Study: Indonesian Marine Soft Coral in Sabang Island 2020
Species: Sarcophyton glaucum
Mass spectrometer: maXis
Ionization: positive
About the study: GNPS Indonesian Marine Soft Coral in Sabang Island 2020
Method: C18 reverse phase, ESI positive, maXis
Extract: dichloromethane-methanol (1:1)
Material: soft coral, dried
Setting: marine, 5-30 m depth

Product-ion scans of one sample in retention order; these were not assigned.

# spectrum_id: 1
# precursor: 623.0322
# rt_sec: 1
289.9321 = 53
331.9441 = 87
351.9521 = 71
393.9637 = 192
413.9706 = 128
415.9667 = 110
455.9834 = 156
457.9795 = 48
475.9892 = 179
477.9849 = 297
540.0037 = 796
541.0070 = 86
558.0151 = 265
623.0316 = 999

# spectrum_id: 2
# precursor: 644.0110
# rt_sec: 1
323.1894 = 66
325.2044 = 870
326.2052 = 333
327.2202 = 999
328.2249 = 233
337.1704 = 83
338.1701 = 56
339.1854 = 297
340.1884 = 122
341.1979 = 538
342.2026 = 133
343.2166 = 227
602.0236 = 137
644.0095 = 623

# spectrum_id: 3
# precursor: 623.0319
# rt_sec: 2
289.9312 = 63
331.9445 = 97
351.9523 = 73
393.9642 = 192
413.9703 = 106
415.9664 = 112
455.9845 = 162
457.9781 = 55
475.9898 = 187
477.9852 = 309
540.0043 = 881
541.0078 = 109
558.0165 = 277
623.0322 = 999

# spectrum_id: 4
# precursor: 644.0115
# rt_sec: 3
325.2054 = 999
326.2073 = 225
327.2194 = 845
328.2244 = 105
329.2356 = 60
339.1832 = 403
340.1875 = 123
341.1987 = 324
342.2030 = 83
343.2120 = 138
344.2206 = 54
602.0300 = 146
622.0361 = 41
644.0118 = 355

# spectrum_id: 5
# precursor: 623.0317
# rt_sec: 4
289.9316 = 60
331.9447 = 103
351.9519 = 69
393.9630 = 195
413.9706 = 120
415.9670 = 120
455.9824 = 168
457.9784 = 54
475.9900 = 185
477.9853 = 311
540.0038 = 869
541.0055 = 88
558.0145 = 263
623.0314 = 999

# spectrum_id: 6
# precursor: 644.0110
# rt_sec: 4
325.1649 = 38
325.2046 = 999
326.2062 = 281
327.1821 = 39
327.2207 = 770
328.2224 = 149
339.1833 = 617
340.1869 = 218
341.1989 = 530
342.2053 = 103
343.2128 = 68
355.1756 = 45
602.0201 = 120
644.0137 = 619

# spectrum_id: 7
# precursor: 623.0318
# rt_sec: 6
289.9307 = 61
331.9442 = 113
351.9517 = 79
393.9640 = 207
413.9711 = 114
415.9661 = 110
455.9819 = 173
457.9796 = 53
475.9893 = 186
477.9853 = 365
540.0041 = 887
541.0063 = 91
558.0156 = 275
623.0317 = 999

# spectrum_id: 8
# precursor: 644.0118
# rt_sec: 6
325.2050 = 999
326.2097 = 236
327.2184 = 855
328.2209 = 107
329.2295 = 63
339.1822 = 403
340.1859 = 77
341.2005 = 657
342.2030 = 133
343.2119 = 151
357.1938 = 74
582.0152 = 54
602.0212 = 131
644.0104 = 590

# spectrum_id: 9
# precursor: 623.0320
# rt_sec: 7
289.9301 = 58
331.9446 = 91
351.9518 = 68
393.9638 = 181
413.9713 = 114
415.9661 = 116
455.9828 = 159
457.9778 = 54
475.9886 = 165
477.9862 = 299
540.0034 = 824
541.0068 = 92
558.0150 = 271
623.0320 = 999

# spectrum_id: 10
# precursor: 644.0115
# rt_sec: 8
325.2036 = 999
326.2080 = 315
327.2208 = 984
328.2223 = 238
329.2320 = 98
339.1828 = 539
340.1899 = 162
341.1989 = 792
342.2055 = 75
343.1731 = 80
343.2156 = 167
602.0151 = 167
622.0428 = 60
644.0089 = 674

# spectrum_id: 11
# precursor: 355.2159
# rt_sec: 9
119.0633 = 43
147.0937 = 37
204.8708 = 37
236.9774 = 43
353.1571 = 80
353.1986 = 115
355.2150 = 999

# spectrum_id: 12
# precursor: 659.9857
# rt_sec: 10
325.2031 = 171
327.2215 = 140
339.1846 = 672
340.1894 = 160
341.1993 = 999
342.2021 = 385
343.2135 = 389
355.1794 = 325
355.2151 = 592
356.1830 = 156
356.2191 = 149
357.1954 = 280
358.1943 = 133
359.2057 = 128

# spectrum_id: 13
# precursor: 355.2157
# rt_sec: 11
162.8985 = 53
175.0935 = 53
217.0604 = 45
234.9134 = 48
265.9376 = 43
353.1523 = 48
353.1976 = 162
355.2149 = 999

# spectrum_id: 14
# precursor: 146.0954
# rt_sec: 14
58.0330 = 14
60.0492 = 19
82.0372 = 13
84.0517 = 11
87.0157 = 184
88.0171 = 11
101.0196 = 19
114.0308 = 10
128.0469 = 59
129.0534 = 18
144.0796 = 315
146.0953 = 999

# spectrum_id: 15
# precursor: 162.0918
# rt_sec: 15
60.0487 = 30
84.9990 = 96
88.0464 = 33
98.0685 = 51
101.0324 = 52
102.0648 = 259
103.0119 = 175
104.0205 = 22
114.0685 = 25
116.0820 = 36
128.0851 = 25
160.0767 = 214
160.1052 = 81
162.0921 = 999

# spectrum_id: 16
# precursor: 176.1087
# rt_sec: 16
71.0179 = 63
75.0141 = 59
83.0193 = 49
84.0509 = 96
84.9996 = 354
88.9944 = 112
97.0612 = 44
102.0287 = 35
112.0863 = 99
114.0657 = 127
117.0297 = 166
128.0831 = 141
174.0929 = 999
176.1089 = 445

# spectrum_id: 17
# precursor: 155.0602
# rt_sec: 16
68.0182 = 31
95.0326 = 210
109.0500 = 999
110.0576 = 599
111.0635 = 84
137.0481 = 116
155.0603 = 470

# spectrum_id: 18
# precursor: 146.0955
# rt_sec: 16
58.0304 = 22
69.0025 = 18
83.0207 = 16
84.0508 = 23
87.0152 = 181
101.0189 = 25
102.0658 = 30
103.9488 = 17
105.0447 = 21
119.8926 = 36
123.9898 = 71
128.0453 = 45
144.0793 = 511
146.0955 = 999

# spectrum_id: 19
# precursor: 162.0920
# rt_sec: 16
96.0519 = 37
100.0491 = 65
101.0326 = 126
101.9477 = 41
102.0255 = 40
102.0641 = 200
103.0109 = 93
112.9863 = 36
114.0653 = 43
128.0867 = 52
130.0611 = 43
160.0755 = 187
160.1019 = 125
162.0920 = 999

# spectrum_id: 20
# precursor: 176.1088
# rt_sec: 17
71.0184 = 72
75.0142 = 51
84.0521 = 71
84.9994 = 331
88.9952 = 73
102.0276 = 80
112.0863 = 87
114.0668 = 148
117.0290 = 122
118.0403 = 50
128.0832 = 115
135.0691 = 59
174.0927 = 999
176.1087 = 347

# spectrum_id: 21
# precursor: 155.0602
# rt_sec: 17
68.0172 = 34
95.0326 = 242
109.0499 = 999
110.0572 = 620
111.0643 = 67
137.0477 = 94
155.0601 = 449

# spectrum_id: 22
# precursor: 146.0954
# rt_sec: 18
82.9592 = 52
87.0151 = 270
91.0238 = 169
115.0296 = 326
116.0329 = 84
117.0409 = 214
123.9899 = 179
127.0313 = 83
128.0405 = 72
137.9053 = 55
143.0507 = 430
144.0582 = 420
144.0786 = 424
146.0948 = 999

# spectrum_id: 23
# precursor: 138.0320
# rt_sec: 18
65.0072 = 68
78.0040 = 111
79.0114 = 75
92.0216 = 396
93.0289 = 227
94.0373 = 628
95.0399 = 43
96.0165 = 70
110.0338 = 134
125.0223 = 38
136.0157 = 51
138.0320 = 999

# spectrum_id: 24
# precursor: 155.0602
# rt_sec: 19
68.0177 = 34
95.0332 = 260
109.0500 = 999
110.0579 = 724
111.0633 = 94
137.0478 = 160
155.0605 = 500

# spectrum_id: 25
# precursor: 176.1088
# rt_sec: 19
71.0176 = 83
72.0510 = 57
84.9991 = 350
112.0853 = 86
114.0645 = 93
117.0285 = 71
128.0831 = 138
129.0665 = 60
130.0412 = 59
144.0582 = 129
145.0630 = 72
146.0772 = 82
174.0924 = 999
176.1085 = 272

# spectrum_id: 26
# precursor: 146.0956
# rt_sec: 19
87.0155 = 253
91.0256 = 178
96.9804 = 105
115.0299 = 230
117.0424 = 336
121.9931 = 122
123.9901 = 162
128.0266 = 128
129.0294 = 203
142.0430 = 188
143.0502 = 999
144.0580 = 724
144.0777 = 380
146.0948 = 776

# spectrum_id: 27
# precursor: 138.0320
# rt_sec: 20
65.0070 = 60
77.0086 = 18
78.0037 = 124
79.0114 = 66
92.0216 = 389
93.0296 = 191
94.0372 = 548
95.0401 = 33
96.0162 = 70
110.0336 = 137
125.0229 = 51
136.0159 = 25
138.0319 = 999

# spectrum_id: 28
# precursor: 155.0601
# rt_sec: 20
95.0328 = 253
109.0496 = 999
110.0577 = 659
111.0625 = 87
137.0468 = 77
155.0596 = 517

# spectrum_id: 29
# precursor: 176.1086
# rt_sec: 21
84.9987 = 191
88.9951 = 59
91.0266 = 110
92.8711 = 103
102.0293 = 111
105.0412 = 80
112.0846 = 117
114.0652 = 194
117.0290 = 113
128.0804 = 177
144.0577 = 211
145.0628 = 313
174.0924 = 999
176.1103 = 343

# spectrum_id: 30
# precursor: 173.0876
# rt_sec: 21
90.8757 = 34
103.0271 = 33
117.0437 = 60
128.0835 = 84
130.0422 = 46
143.0500 = 208
144.0581 = 999
145.0616 = 105

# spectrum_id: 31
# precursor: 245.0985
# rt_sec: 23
136.0403 = 86
137.0475 = 444
138.0531 = 79
149.0479 = 87
150.0567 = 185
151.0623 = 70
163.0651 = 86
184.0658 = 214
185.0715 = 71
186.0815 = 999
194.0527 = 63
209.0774 = 75
230.0745 = 316
245.0996 = 434

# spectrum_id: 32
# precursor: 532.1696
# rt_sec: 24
146.0384 = 76
162.0348 = 319
164.0498 = 999
165.0530 = 106
172.0200 = 45
176.0513 = 155
177.0576 = 77
190.0324 = 68
325.1077 = 163
341.1052 = 58
353.1057 = 124
381.1022 = 266
382.1029 = 77
532.1677 = 72

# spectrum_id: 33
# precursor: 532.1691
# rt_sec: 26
146.0377 = 90
162.0371 = 333
164.0497 = 999
165.0538 = 102
176.0493 = 111
177.0603 = 96
190.0321 = 108
324.0706 = 62
325.1071 = 247
341.1029 = 78
352.0705 = 94
353.1075 = 117
381.1060 = 327
532.1746 = 66

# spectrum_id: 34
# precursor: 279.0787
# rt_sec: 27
92.0213 = 310
95.0327 = 48
108.0182 = 624
109.0215 = 42
122.0466 = 95
124.0625 = 999
125.0472 = 40
125.0653 = 60
155.9904 = 417
186.0144 = 315
204.0264 = 486
205.0294 = 38
213.0969 = 222
279.0782 = 116

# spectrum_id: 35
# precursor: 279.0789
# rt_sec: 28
84.9330 = 36
92.0210 = 311
95.0323 = 73
108.0183 = 694
109.0222 = 36
122.0458 = 89
124.0621 = 999
125.0657 = 48
155.9903 = 378
186.0142 = 338
204.0265 = 475
205.0319 = 39
213.0967 = 203
279.0786 = 82

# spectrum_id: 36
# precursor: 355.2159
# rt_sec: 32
117.0458 = 65
161.0387 = 59
169.0837 = 55
173.0809 = 55
189.0736 = 52
200.1370 = 53
231.1237 = 55
353.2014 = 230
355.2158 = 999

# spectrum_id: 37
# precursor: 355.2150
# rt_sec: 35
105.0430 = 70
147.0610 = 74
161.1088 = 56
177.0722 = 58
185.0269 = 75
189.1068 = 55
217.1416 = 84
231.0773 = 72
317.1158 = 60
353.1540 = 62
353.1964 = 180
355.2147 = 999

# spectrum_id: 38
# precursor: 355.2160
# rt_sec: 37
121.0402 = 52
130.9769 = 52
137.0738 = 65
145.0764 = 61
187.1311 = 47
188.0937 = 48
202.0296 = 55
215.0259 = 49
353.1997 = 214
355.2155 = 999

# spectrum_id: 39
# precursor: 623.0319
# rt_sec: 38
289.9300 = 59
331.9445 = 88
351.9517 = 73
393.9637 = 190
413.9704 = 133
415.9672 = 113
455.9825 = 170
457.9783 = 57
475.9888 = 202
477.9862 = 340
540.0042 = 863
541.0057 = 96
558.0146 = 299
623.0317 = 999

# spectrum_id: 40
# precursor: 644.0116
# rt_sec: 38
325.2051 = 702
326.2067 = 344
327.2189 = 634
328.2249 = 153
339.1836 = 301
340.1859 = 122
341.1577 = 100
341.1982 = 263
342.1990 = 94
343.2175 = 125
395.2122 = 67
540.0103 = 67
602.0217 = 245
644.0109 = 999

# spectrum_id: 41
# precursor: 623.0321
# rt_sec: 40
289.9314 = 56
331.9446 = 93
351.9514 = 69
393.9642 = 161
413.9703 = 116
415.9661 = 108
455.9828 = 147
457.9792 = 43
475.9899 = 176
477.9854 = 302
540.0040 = 729
541.0062 = 88
558.0152 = 247
623.0325 = 999

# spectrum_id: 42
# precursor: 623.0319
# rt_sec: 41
289.9320 = 56
331.9451 = 102
351.9518 = 69
393.9643 = 221
413.9713 = 127
415.9663 = 127
455.9830 = 171
457.9794 = 58
475.9893 = 206
477.9856 = 353
540.0044 = 850
541.0054 = 97
558.0142 = 295
623.0319 = 999

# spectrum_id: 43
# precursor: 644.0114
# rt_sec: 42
323.1914 = 89
325.2049 = 793
326.2061 = 225
327.2189 = 999
328.2185 = 180
339.1835 = 434
340.1847 = 127
341.1622 = 60
341.2015 = 351
342.2002 = 121
343.2062 = 110
357.1978 = 64
602.0197 = 164
644.0142 = 521

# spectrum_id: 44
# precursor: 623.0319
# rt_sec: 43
289.9314 = 57
331.9450 = 91
351.9514 = 75
393.9637 = 175
413.9710 = 111
415.9667 = 113
455.9831 = 184
457.9799 = 50
475.9897 = 185
477.9848 = 293
540.0040 = 797
541.0074 = 86
558.0146 = 263
623.0317 = 999

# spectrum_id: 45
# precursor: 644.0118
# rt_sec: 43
325.2039 = 919
326.2077 = 120
327.2193 = 999
328.2208 = 139
329.2369 = 53
339.1833 = 286
340.1893 = 123
341.2005 = 463
342.2052 = 143
343.2088 = 107
357.1959 = 61
545.0923 = 56
602.0197 = 158
644.0107 = 316

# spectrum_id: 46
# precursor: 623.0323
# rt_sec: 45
289.9324 = 63
331.9440 = 80
351.9525 = 70
393.9629 = 169
413.9697 = 99
415.9658 = 105
455.9837 = 142
457.9812 = 47
475.9900 = 155
477.9854 = 319
540.0042 = 809
541.0073 = 93
558.0150 = 253
623.0323 = 999

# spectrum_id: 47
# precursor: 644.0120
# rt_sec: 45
325.2036 = 999
326.2091 = 246
327.2179 = 791
328.2210 = 168
339.1844 = 413
340.1873 = 291
341.2004 = 474
342.2039 = 222
343.2123 = 161
345.2321 = 62
488.7164 = 60
602.0198 = 121
622.0281 = 62
644.0126 = 427

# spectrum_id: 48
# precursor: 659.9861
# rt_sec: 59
325.2014 = 135
327.2240 = 221
339.1835 = 323
340.1851 = 168
341.1990 = 999
342.2022 = 239
343.2162 = 250
344.2211 = 75
353.1705 = 97
355.1791 = 325
355.2148 = 361
356.2181 = 160
357.1942 = 197
622.0382 = 78

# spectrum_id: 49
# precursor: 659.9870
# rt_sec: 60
325.2048 = 161
327.2206 = 181
339.1842 = 351
341.1639 = 105
341.1987 = 999
342.2048 = 337
343.2113 = 395
353.2014 = 106
355.1811 = 366
355.2129 = 391
356.2212 = 174
357.1927 = 380
359.2120 = 159
602.0197 = 100

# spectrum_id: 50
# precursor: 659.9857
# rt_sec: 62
325.2067 = 96
327.2172 = 159
339.1836 = 237
340.1894 = 110
341.2002 = 999
342.2043 = 135
343.1804 = 102
343.2099 = 284
353.2016 = 74
355.1812 = 293
355.2164 = 336
356.2156 = 155
357.1956 = 185
359.2134 = 92

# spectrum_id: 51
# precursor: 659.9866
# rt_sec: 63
325.2008 = 226
327.2181 = 165
339.1870 = 252
340.1831 = 192
341.2007 = 999
342.2032 = 342
343.1828 = 141
343.2154 = 439
345.2282 = 131
355.1825 = 277
355.2180 = 533
356.2197 = 109
357.1923 = 240
622.0295 = 90

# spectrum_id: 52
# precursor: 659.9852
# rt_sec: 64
325.2104 = 230
327.2196 = 136
339.1852 = 265
340.1850 = 115
341.1997 = 999
342.2034 = 352
343.2165 = 526
345.2344 = 115
355.1807 = 257
355.2144 = 373
356.2208 = 231
357.1988 = 207
358.1997 = 122
359.2135 = 114

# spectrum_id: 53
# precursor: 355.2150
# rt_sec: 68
119.0618 = 65
122.9878 = 48
131.0598 = 46
144.9683 = 58
171.0973 = 45
197.1164 = 48
215.8221 = 44
289.2247 = 46
353.1574 = 41
353.2039 = 76
355.2150 = 999

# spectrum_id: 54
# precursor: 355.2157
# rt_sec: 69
84.9309 = 46
95.0574 = 44
135.0595 = 58
173.0402 = 48
179.0720 = 41
188.9079 = 50
204.9127 = 58
215.1231 = 43
243.1211 = 45
353.2003 = 138
355.2156 = 999

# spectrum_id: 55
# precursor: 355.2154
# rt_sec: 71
105.0439 = 63
107.0577 = 55
153.0706 = 62
159.0993 = 72
161.0733 = 82
171.0982 = 100
209.0743 = 68
297.1331 = 55
353.2010 = 207
355.2145 = 999

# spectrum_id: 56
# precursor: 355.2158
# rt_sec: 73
107.0582 = 49
131.0598 = 75
133.0783 = 62
147.0941 = 57
240.8932 = 50
258.8674 = 59
337.8970 = 49
353.1973 = 207
355.2162 = 999

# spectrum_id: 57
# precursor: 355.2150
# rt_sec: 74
196.8803 = 85
353.2031 = 226
355.2149 = 999

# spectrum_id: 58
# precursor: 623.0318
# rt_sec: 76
289.9308 = 60
331.9445 = 113
351.9521 = 72
393.9639 = 215
413.9702 = 126
415.9661 = 132
455.9823 = 179
457.9783 = 53
475.9897 = 188
477.9853 = 323
540.0037 = 916
541.0073 = 108
558.0149 = 319
623.0313 = 999

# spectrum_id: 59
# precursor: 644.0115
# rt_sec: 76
323.1906 = 130
325.2036 = 999
326.2093 = 292
327.2180 = 901
328.2226 = 293
329.2276 = 73
339.1849 = 538
340.1865 = 120
341.2002 = 518
342.1999 = 91
343.1786 = 53
343.2167 = 259
602.0194 = 133
644.0064 = 512

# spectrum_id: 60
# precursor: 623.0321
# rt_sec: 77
289.9319 = 61
331.9440 = 90
351.9513 = 58
393.9640 = 164
413.9711 = 114
415.9656 = 110
455.9852 = 154
457.9794 = 49
475.9892 = 169
477.9855 = 286
540.0046 = 785
541.0059 = 90
558.0156 = 291
623.0323 = 999
